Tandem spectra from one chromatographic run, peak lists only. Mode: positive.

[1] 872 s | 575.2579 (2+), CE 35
ions = [
    (325.2078,269),
    (347.0702,347),
    (353.0191,627),
    (353.8836,341),
    (363.3251,314),
    (385.3638,268),
    (413.2395,756),
    (427.1902,237),
    (473.3969,279),
    (515.2023,451),
    (529.1872,884),
    (532.1060,322),
    (539.0621,466),
    (547.0251,400),
    (549.4684,999),
    (555.0905,422),
    (557.0024,680),
    (557.9086,937),
    (560.3514,618),
    (563.5837,255),
    (566.8657,891),
    (569.8149,306)
]

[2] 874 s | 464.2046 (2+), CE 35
ions = [
    (242.1288,184),
    (353.1119,999)
]

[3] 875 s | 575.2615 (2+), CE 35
ions = [
    (336.7347,235),
    (347.1907,730),
    (353.1220,322),
    (363.2650,378),
    (371.1820,234),
    (413.1383,465),
    (431.1696,167),
    (500.5493,175),
    (509.9227,189),
    (511.4913,188),
    (514.3995,221),
    (521.7625,228),
    (529.0545,999),
    (530.0029,245),
    (530.9192,239),
    (547.2475,293),
    (549.4003,331),
    (554.0314,268),
    (557.0270,552),
    (557.9310,253),
    (565.9187,188),
    (566.8394,282)
]

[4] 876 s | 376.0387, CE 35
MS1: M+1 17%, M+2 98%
ions = [
    (264.3777,31),
    (307.9757,999)
]

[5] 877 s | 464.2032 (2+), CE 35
ions = [
    (242.1214,108),
    (353.0065,999),
    (417.9705,46),
    (446.2023,49),
    (447.2581,43)
]

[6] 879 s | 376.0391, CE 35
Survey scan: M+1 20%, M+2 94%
ions = [
    (307.9879,999)
]

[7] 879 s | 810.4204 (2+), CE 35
ions = [
    (308.1978,41),
    (666.1182,232),
    (679.8857,530),
    (680.5156,312),
    (722.5900,200),
    (727.4222,41),
    (728.0461,65),
    (736.3672,999),
    (737.0138,752),
    (788.0991,291),
    (788.9479,47),
    (792.9512,66),
    (793.5878,111),
    (801.6918,63),
    (994.4780,67),
    (1065.4686,121),
    (1066.4946,75),
    (1164.4762,271),
    (1165.5603,146),
    (1166.5173,32),
    (1221.5657,115),
    (1222.5392,64)
]

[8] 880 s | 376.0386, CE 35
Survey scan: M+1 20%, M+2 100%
ions = [
    (307.9612,999)
]

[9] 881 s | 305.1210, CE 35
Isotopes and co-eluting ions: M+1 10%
ions = [
    (143.0612,999),
    (185.1249,158)
]

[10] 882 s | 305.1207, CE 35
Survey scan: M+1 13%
ions = [
    (143.0786,999),
    (185.0316,122)
]

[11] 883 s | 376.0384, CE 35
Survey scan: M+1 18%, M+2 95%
ions = [
    (307.9519,999)
]

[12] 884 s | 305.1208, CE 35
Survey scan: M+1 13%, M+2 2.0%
ions = [
    (143.1215,999),
    (185.0832,115)
]

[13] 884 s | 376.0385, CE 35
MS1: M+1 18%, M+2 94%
ions = [
    (307.9840,999)
]

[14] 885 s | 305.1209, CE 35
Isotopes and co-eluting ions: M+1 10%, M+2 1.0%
ions = [
    (143.1277,999),
    (185.0458,104)
]

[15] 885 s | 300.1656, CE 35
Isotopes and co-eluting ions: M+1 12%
ions = [
    (121.1330,999),
    (281.7566,31),
    (282.7050,419)
]

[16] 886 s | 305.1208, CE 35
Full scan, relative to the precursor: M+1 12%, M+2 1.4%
ions = [
    (143.1704,999),
    (185.1196,88)
]

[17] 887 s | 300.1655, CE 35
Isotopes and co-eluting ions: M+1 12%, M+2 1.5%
ions = [
    (103.1704,50),
    (121.0202,999),
    (281.9974,67),
    (282.7906,389)
]

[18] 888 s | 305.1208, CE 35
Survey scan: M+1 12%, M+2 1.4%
ions = [
    (143.0593,999),
    (185.1810,144)
]

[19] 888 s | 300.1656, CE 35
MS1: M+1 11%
ions = [
    (121.0727,999),
    (282.0107,80),
    (282.7888,379)
]

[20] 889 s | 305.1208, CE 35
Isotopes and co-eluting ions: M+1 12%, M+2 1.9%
ions = [
    (143.0794,999),
    (185.1362,171)
]

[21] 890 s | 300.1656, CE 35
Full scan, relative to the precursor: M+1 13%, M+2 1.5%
ions = [
    (103.0838,52),
    (121.0551,999),
    (282.0255,84),
    (282.8872,360)
]

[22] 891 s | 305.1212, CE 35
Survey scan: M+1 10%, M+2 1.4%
ions = [
    (143.1465,999),
    (185.0738,130)
]

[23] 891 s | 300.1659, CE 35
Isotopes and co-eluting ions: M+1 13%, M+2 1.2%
ions = [
    (103.0943,50),
    (121.0465,999),
    (282.1061,103),
    (282.8223,338)
]

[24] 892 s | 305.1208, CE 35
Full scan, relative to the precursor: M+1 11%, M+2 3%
ions = [
    (143.0739,999),
    (185.0250,112)
]

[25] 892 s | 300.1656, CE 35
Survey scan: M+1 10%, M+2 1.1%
ions = [
    (103.0781,49),
    (121.0697,999),
    (281.9175,35),
    (282.7219,416)
]

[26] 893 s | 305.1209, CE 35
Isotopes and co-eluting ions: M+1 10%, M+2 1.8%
ions = [
    (143.0640,999),
    (185.0419,89)
]

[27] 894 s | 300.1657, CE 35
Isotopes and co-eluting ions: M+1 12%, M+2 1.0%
ions = [
    (121.0592,999),
    (282.1060,99),
    (282.8186,347)
]

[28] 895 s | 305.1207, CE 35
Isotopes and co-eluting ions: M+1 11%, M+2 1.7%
ions = [
    (143.0406,999),
    (185.1293,119)
]

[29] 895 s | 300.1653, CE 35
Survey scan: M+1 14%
ions = [
    (103.1657,48),
    (121.0699,999),
    (282.0162,74),
    (282.8689,386)
]

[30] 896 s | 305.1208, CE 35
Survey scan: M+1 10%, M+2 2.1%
ions = [
    (143.1405,999),
    (185.0459,127)
]

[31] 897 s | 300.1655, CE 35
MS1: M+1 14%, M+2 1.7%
ions = [
    (103.1256,46),
    (121.0700,999),
    (282.7796,435)
]

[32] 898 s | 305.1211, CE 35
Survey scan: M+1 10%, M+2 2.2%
ions = [
    (143.0717,999),
    (185.1408,152)
]

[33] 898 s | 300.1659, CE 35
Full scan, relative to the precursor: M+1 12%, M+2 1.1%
ions = [
    (103.1426,43),
    (121.0762,999),
    (281.8849,43),
    (282.7613,389)
]

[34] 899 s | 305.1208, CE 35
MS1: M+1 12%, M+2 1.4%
ions = [
    (143.1124,999),
    (185.1771,86)
]

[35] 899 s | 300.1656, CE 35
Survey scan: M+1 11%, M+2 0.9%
ions = [
    (103.0893,49),
    (121.0701,999),
    (282.0186,83),
    (282.8036,403)
]

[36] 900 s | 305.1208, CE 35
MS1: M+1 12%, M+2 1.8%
ions = [
    (143.1331,999),
    (185.0674,107)
]

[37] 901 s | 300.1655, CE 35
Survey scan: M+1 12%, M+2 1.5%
ions = [
    (103.1415,49),
    (121.0519,999),
    (282.2037,135),
    (282.8405,322)
]

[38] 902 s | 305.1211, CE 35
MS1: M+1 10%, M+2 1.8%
ions = [
    (143.0832,999),
    (185.0620,83)
]

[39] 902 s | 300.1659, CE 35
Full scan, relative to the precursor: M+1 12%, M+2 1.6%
ions = [
    (103.0912,55),
    (121.0629,999),
    (282.1410,100),
    (282.8854,336)
]

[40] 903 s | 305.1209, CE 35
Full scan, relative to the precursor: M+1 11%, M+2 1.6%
ions = [
    (143.1511,999),
    (185.1355,135)
]

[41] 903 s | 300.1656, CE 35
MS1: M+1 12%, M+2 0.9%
ions = [
    (121.0731,999),
    (282.1103,74),
    (282.7886,364)
]

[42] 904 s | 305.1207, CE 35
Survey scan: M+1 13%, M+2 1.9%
ions = [
    (143.1094,999),
    (185.1581,124)
]

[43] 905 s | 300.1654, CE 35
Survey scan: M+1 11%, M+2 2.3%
ions = [
    (121.0455,999),
    (282.2241,133),
    (282.9504,333)
]

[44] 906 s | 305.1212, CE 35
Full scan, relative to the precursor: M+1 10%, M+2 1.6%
ions = [
    (143.0727,999),
    (185.0803,111)
]

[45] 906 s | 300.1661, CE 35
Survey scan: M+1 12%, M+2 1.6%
ions = [
    (103.1500,48),
    (121.0764,999),
    (282.1342,92),
    (282.8351,345)
]

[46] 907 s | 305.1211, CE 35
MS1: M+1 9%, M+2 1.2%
ions = [
    (143.1324,999),
    (185.1268,99)
]

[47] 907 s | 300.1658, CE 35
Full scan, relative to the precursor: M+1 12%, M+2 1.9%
ions = [
    (103.1428,49),
    (121.0593,999),
    (282.1245,105),
    (282.8251,356)
]

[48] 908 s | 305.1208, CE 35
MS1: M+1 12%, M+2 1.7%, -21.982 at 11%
ions = [
    (143.0691,999),
    (185.0836,147)
]

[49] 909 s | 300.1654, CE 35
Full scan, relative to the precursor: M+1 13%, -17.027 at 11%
ions = [
    (103.0977,41),
    (121.1515,999),
    (281.9563,67),
    (282.7683,365)
]

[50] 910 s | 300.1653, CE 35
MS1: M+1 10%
ions = [
    (103.1045,49),
    (121.0550,999),
    (282.0534,78),
    (282.7867,380)
]

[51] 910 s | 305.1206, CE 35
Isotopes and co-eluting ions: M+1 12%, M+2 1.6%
ions = [
    (143.1241,999),
    (185.1160,101)
]

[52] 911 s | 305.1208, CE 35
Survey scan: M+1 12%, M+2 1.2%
ions = [
    (143.1262,999),
    (185.0864,134)
]

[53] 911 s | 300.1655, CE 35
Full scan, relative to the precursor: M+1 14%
ions = [
    (121.0893,999),
    (282.9820,266)
]

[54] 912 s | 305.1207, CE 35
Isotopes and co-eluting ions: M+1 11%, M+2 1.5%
ions = [
    (143.0845,999),
    (185.0332,97)
]

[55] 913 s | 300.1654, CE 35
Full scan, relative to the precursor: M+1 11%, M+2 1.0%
ions = [
    (103.1030,44),
    (121.0541,999),
    (281.8909,45),
    (282.7672,392)
]

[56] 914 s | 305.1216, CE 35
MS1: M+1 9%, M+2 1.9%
ions = [
    (143.1709,999),
    (185.1065,116)
]

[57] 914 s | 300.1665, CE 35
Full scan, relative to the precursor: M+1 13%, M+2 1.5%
ions = [
    (121.0674,999),
    (282.1959,100),
    (282.8098,334)
]

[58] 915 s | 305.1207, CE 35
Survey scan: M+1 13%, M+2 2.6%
ions = [
    (143.1513,999),
    (185.0979,127)
]

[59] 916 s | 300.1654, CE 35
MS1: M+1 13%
ions = [
    (103.0850,47),
    (121.0789,999),
    (282.0320,84),
    (282.7961,355)
]

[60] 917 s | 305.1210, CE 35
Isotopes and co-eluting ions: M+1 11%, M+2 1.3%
ions = [
    (143.1013,999),
    (185.1018,112)
]

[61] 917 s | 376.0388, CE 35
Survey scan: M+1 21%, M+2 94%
ions = [
    (307.9571,999)
]

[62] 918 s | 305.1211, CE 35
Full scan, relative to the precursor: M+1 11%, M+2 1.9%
ions = [
    (143.1392,999),
    (185.1059,116)
]

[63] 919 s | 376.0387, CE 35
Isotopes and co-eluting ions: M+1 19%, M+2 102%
ions = [
    (307.9633,999)
]

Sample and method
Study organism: Eucalyptus camaldulensis
Acquired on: LTQ-FT (Thermo Fisher Scientific)
This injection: isolate: KDRI2022_SE32_EC0001; tissue: leaf; organism: Eucalyptus camaldulensis
Project: Eucalyptus camaldulensis leaf metabolite analysis
